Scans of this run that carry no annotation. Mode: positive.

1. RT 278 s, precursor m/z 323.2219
moz = 323.219 | int = 100
moz = 151.112 | int = 72
moz = 183.102 | int = 56
moz = 207.138 | int = 55
moz = 133.101 | int = 49
moz = 287.163 | int = 44
moz = 153.091 | int = 44
moz = 123.080 | int = 42
moz = 305.209 | int = 40
moz = 149.096 | int = 40

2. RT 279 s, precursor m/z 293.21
moz = 151.112 | int = 100
moz = 293.210 | int = 81
moz = 275.200 | int = 46
moz = 149.096 | int = 37
moz = 163.112 | int = 26
moz = 107.086 | int = 21
moz = 177.127 | int = 20
moz = 133.101 | int = 19
moz = 137.096 | int = 17
moz = 121.101 | int = 17

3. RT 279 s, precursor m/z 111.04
moz = 102.957 | int = 100

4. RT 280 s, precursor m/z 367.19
moz = 180.990 | int = 100
moz = 162.979 | int = 17
moz = 152.995 | int = 13
moz = 293.211 | int = 12
moz = 237.052 | int = 4

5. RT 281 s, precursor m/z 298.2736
moz = 280.263 | int = 100
moz = 250.253 | int = 17
moz = 109.101 | int = 11
moz = 262.253 | int = 10
moz = 121.101 | int = 8
moz = 280.236 | int = 6
moz = 135.117 | int = 6
moz = 107.086 | int = 6
moz = 119.086 | int = 5
moz = 133.101 | int = 5

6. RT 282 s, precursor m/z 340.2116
moz = 287.164 | int = 100
moz = 221.117 | int = 77
moz = 259.169 | int = 48
moz = 305.175 | int = 19
moz = 277.179 | int = 16
moz = 153.091 | int = 15
moz = 219.138 | int = 11
moz = 195.102 | int = 10
moz = 179.070 | int = 7
moz = 171.101 | int = 7

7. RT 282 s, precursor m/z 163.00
moz = 139.982 | int = 100
moz = 105.034 | int = 50
moz = 116.966 | int = 28

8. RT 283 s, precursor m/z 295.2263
moz = 277.216 | int = 100
moz = 295.226 | int = 59
moz = 109.101 | int = 37
moz = 107.086 | int = 36
moz = 151.112 | int = 35
moz = 165.127 | int = 32
moz = 125.096 | int = 28
moz = 121.101 | int = 26
moz = 135.117 | int = 22
moz = 119.086 | int = 22

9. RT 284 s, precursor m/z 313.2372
moz = 295.226 | int = 100
moz = 277.216 | int = 74
moz = 165.127 | int = 26
moz = 109.101 | int = 19
moz = 133.101 | int = 17
moz = 125.096 | int = 17
moz = 151.112 | int = 15
moz = 113.096 | int = 12
moz = 107.086 | int = 12
moz = 121.101 | int = 9

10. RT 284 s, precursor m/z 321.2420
moz = 165.127 | int = 100
moz = 261.221 | int = 76
moz = 321.242 | int = 62
moz = 303.231 | int = 58
moz = 237.148 | int = 25
moz = 107.086 | int = 17
moz = 205.158 | int = 15
moz = 109.065 | int = 15
moz = 135.117 | int = 14
moz = 105.070 | int = 14

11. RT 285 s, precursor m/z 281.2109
moz = 263.200 | int = 100
moz = 281.211 | int = 82
moz = 151.112 | int = 59
moz = 137.096 | int = 27
moz = 109.101 | int = 18
moz = 107.086 | int = 16
moz = 147.117 | int = 13
moz = 165.127 | int = 13
moz = 119.085 | int = 13
moz = 149.096 | int = 11

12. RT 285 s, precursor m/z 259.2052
moz = 259.205 | int = 100
moz = 147.117 | int = 76
moz = 161.132 | int = 66
moz = 105.070 | int = 61
moz = 241.195 | int = 59
moz = 173.132 | int = 57
moz = 199.148 | int = 35
moz = 185.132 | int = 31
moz = 143.086 | int = 30
moz = 159.117 | int = 29

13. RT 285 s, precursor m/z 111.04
moz = 111.081 | int = 100
moz = 111.044 | int = 29
moz = 111.092 | int = 16
moz = 111.108 | int = 5
moz = 111.055 | int = 5

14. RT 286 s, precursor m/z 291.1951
moz = 291.195 | int = 100
moz = 207.138 | int = 99
moz = 245.190 | int = 64
moz = 137.096 | int = 58
moz = 163.111 | int = 47
moz = 273.185 | int = 43
moz = 109.101 | int = 40
moz = 189.127 | int = 33
moz = 179.106 | int = 28
moz = 145.101 | int = 24

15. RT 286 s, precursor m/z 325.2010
moz = 109.101 | int = 100
moz = 125.096 | int = 52
moz = 137.096 | int = 52
moz = 155.106 | int = 31
moz = 107.086 | int = 27
moz = 121.101 | int = 24
moz = 119.086 | int = 23
moz = 289.180 | int = 23
moz = 163.111 | int = 20
moz = 153.091 | int = 20

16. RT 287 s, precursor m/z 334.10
moz = 149.060 | int = 100
moz = 105.034 | int = 90
moz = 197.012 | int = 23
moz = 150.063 | int = 23
moz = 151.065 | int = 15
moz = 267.054 | int = 15
moz = 215.022 | int = 7
moz = 179.001 | int = 7
moz = 106.037 | int = 5
moz = 285.064 | int = 4

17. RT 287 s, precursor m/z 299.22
moz = 281.211 | int = 100
moz = 263.200 | int = 77
moz = 151.112 | int = 26
moz = 137.096 | int = 11
moz = 109.101 | int = 11
moz = 147.117 | int = 9
moz = 133.101 | int = 8
moz = 107.086 | int = 7
moz = 105.034 | int = 7
moz = 165.128 | int = 7

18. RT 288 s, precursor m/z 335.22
moz = 105.034 | int = 100
moz = 149.060 | int = 85
moz = 150.063 | int = 41
moz = 335.219 | int = 38
moz = 106.037 | int = 29
moz = 197.012 | int = 21
moz = 267.054 | int = 15
moz = 151.065 | int = 11
moz = 179.001 | int = 11
moz = 268.056 | int = 7

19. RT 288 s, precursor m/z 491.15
moz = 149.060 | int = 100
moz = 475.106 | int = 82
moz = 105.034 | int = 81
moz = 334.096 | int = 65
moz = 371.080 | int = 30
moz = 267.054 | int = 13
moz = 476.109 | int = 13
moz = 197.012 | int = 10
moz = 273.077 | int = 6
moz = 150.063 | int = 5

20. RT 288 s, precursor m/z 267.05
moz = 197.012 | int = 100
moz = 215.022 | int = 36
moz = 179.001 | int = 22
moz = 105.034 | int = 13
moz = 267.054 | int = 12
moz = 214.988 | int = 5
moz = 109.102 | int = 4

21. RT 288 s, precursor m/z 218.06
moz = 105.034 | int = 100
moz = 197.012 | int = 53
moz = 215.022 | int = 17
moz = 179.001 | int = 12

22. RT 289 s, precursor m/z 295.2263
moz = 179.143 | int = 100
moz = 277.216 | int = 95
moz = 295.226 | int = 75
moz = 107.086 | int = 49
moz = 151.112 | int = 48
moz = 125.096 | int = 46
moz = 109.101 | int = 45
moz = 133.101 | int = 41
moz = 147.117 | int = 40
moz = 135.117 | int = 37

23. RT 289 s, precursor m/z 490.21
moz = 149.060 | int = 100
moz = 105.034 | int = 87
moz = 475.106 | int = 80
moz = 334.096 | int = 77
moz = 371.080 | int = 30
moz = 267.054 | int = 13
moz = 197.012 | int = 10
moz = 476.109 | int = 8
moz = 273.078 | int = 5
moz = 345.064 | int = 5

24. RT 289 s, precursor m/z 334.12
moz = 149.060 | int = 100
moz = 105.034 | int = 98
moz = 197.012 | int = 20
moz = 150.063 | int = 17
moz = 179.001 | int = 16
moz = 267.054 | int = 15
moz = 151.065 | int = 8
moz = 106.037 | int = 5
moz = 285.064 | int = 4
moz = 215.022 | int = 4

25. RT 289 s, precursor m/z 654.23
moz = 338.107 | int = 100
moz = 339.110 | int = 93
moz = 337.104 | int = 52
moz = 340.112 | int = 51

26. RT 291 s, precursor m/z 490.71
moz = 149.060 | int = 100
moz = 475.106 | int = 82
moz = 105.034 | int = 78
moz = 334.096 | int = 64
moz = 371.080 | int = 29
moz = 267.054 | int = 11
moz = 197.012 | int = 10
moz = 476.109 | int = 8
moz = 273.077 | int = 6
moz = 345.064 | int = 5

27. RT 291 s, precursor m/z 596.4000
moz = 211.977 | int = 100
moz = 229.987 | int = 99
moz = 252.008 | int = 79
moz = 282.018 | int = 36
moz = 105.034 | int = 18
moz = 149.059 | int = 16
moz = 183.982 | int = 6
moz = 125.095 | int = 6
moz = 165.971 | int = 6
moz = 482.873 | int = 5

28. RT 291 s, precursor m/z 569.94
moz = 105.034 | int = 100
moz = 229.045 | int = 47
moz = 106.037 | int = 28
moz = 273.071 | int = 23
moz = 230.048 | int = 20
moz = 149.060 | int = 10
moz = 274.075 | int = 6
moz = 189.112 | int = 5
moz = 125.095 | int = 5
moz = 119.085 | int = 4

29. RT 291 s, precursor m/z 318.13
moz = 150.063 | int = 100
moz = 151.065 | int = 72
moz = 149.060 | int = 70
moz = 152.068 | int = 45
moz = 105.034 | int = 25
moz = 106.037 | int = 23
moz = 107.039 | int = 6

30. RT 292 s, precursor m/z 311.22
moz = 293.211 | int = 100
moz = 155.107 | int = 84
moz = 137.096 | int = 70
moz = 275.200 | int = 53
moz = 109.102 | int = 45
moz = 133.101 | int = 42
moz = 151.112 | int = 42
moz = 119.086 | int = 37
moz = 123.080 | int = 34
moz = 107.049 | int = 32

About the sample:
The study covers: Homo sapiens, Felis catus
Acquired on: qExactive
Method: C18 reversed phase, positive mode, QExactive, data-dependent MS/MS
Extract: 70% methanol swab extract
Study: Fermentation Festival Samples GNPS
Tags: Fermentation
